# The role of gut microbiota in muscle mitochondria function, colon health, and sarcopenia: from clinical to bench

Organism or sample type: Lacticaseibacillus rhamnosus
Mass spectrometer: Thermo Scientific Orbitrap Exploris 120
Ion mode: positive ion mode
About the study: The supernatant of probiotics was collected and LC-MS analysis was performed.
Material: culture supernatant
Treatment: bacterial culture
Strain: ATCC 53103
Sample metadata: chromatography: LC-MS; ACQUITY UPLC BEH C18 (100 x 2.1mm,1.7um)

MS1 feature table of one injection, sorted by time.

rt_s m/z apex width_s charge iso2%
265 359.2 1.1e6 4 - -
265 545.3 1.1e6 5 - -
265 358.7 1.0e6 5 - -
265 391.2 8.1e5 3 - -
265 545.8 7.8e5 3 - -
265 711.4 6.3e5 5 - -
265 754.3 6.2e5 3 1 -
265 359.7 6.1e5 3 - -
265 867.9 5.9e5 4 1 -
265 478.3 3.6e6 4 - -
265 448.2 1.6e6 5 1 -
265 710.9 1.1e6 6 1 -
265 635.8 1.1e6 3 1 -
265 674.8 7.8e5 4 - -
265 636.3 6.7e5 3 - -
265 753.8 5.7e5 5 1 -
265 701.8 5.5e5 5 - -
265 675.3 5.2e5 4 - -
265 757.4 4.8e5 7 - -
265 924.4 4.6e5 9 - -
266 662.3 2.1e6 3 - -
266 349.1 2.1e6 6 - -
266 329.2 1.5e6 6 1 -
266 440.2 1.5e6 4 - -
266 562.8 9.1e5 4 1 -
266 508.3 9.1e5 4 - -
266 719.8 7.1e5 3 - -
266 797.3 6.8e5 3 - -
266 701.3 6.4e5 5 - -
266 306.1 6.2e5 3 - -
266 440.7 6.0e5 5 - -
266 1072.5 4.7e5 7 - -
266 351.2 4.7e5 4 - -
267 790.9 3.8e6 3 1 -
267 791.4 2.7e6 3 1 -
267 732.8 2.0e6 3 1 -
267 666.8 1.9e6 4 1 -
267 471.2 1.7e6 3 - -
267 663.3 1.6e6 5 1 16
267 733.3 1.6e6 4 - -
267 534.3 1.6e6 9 1 -
267 333.2 1.6e6 3 - -
267 667.3 1.4e6 4 1 -
267 657.8 1.3e6 3 - -
267 394.2 1.1e6 5 - -
267 596.8 1.1e6 5 1 -
267 595.3 1.0e6 3 - -
267 796.8 9.4e5 3 1 -
267 767.4 8.1e5 3 1 -
267 419.2 8.1e5 4 - -
267 471.7 7.2e5 5 - -
267 563.3 6.3e5 4 - -
267 437.7 6.3e5 4 - -
267 767.9 6.3e5 3 - -
267 940.4 6.2e5 4 - -
267 1072.0 6.0e5 4 1 -
267 595.8 5.8e5 3 - -
267 741.3 5.2e5 5 - -
267 948.4 5.1e5 7 1 -
267 741.8 4.9e5 5 - -
267 380.7 4.6e5 3 - -
267 639.8 6.5e6 4 - -
267 249.1 3.1e6 5 - -
267 355.2 2.2e6 3 - -
267 523.2 1.6e6 3 - -
267 662.8 1.5e6 5 1 -
267 702.3 1.5e6 3 1 -
267 335.2 1.1e6 3 - -
267 605.8 9.9e5 4 - -
267 594.3 9.7e5 4 - -
267 689.3 9.0e5 4 - -
267 843.4 8.3e5 3 1 -
267 383.2 7.7e5 3 - -
267 756.4 7.7e5 8 - -
267 249.6 7.4e5 5 - -
267 939.9 6.9e5 3 - -
267 355.7 6.5e5 3 - -
267 480.8 6.0e5 6 - -
267 70.1 6.0e5 3 - -
267 606.3 5.3e5 3 - -
267 948.9 4.9e5 3 - -
268 610.3 3.1e6 3 1 -
268 838.9 2.6e6 4 1 -
268 646.3 2.6e6 3 1 -
268 839.4 2.0e6 4 1 19
268 610.8 1.9e6 3 1 -
268 646.8 1.5e6 3 1 -
268 394.7 1.4e6 4 - -
268 377.1 1.3e6 3 - -
268 534.8 1.0e6 7 - -
268 483.2 8.4e5 3 - -
268 265.1 8.3e5 4 - -
268 466.2 7.9e5 6 - -
268 257.1 7.7e5 4 - -
268 657.3 7.4e5 6 1 -
268 795.9 6.9e5 3 - -
268 537.3 6.4e5 4 - -
268 521.2 6.2e5 3 - -
268 756.9 5.9e5 7 - -
268 848.4 5.6e5 7 - -
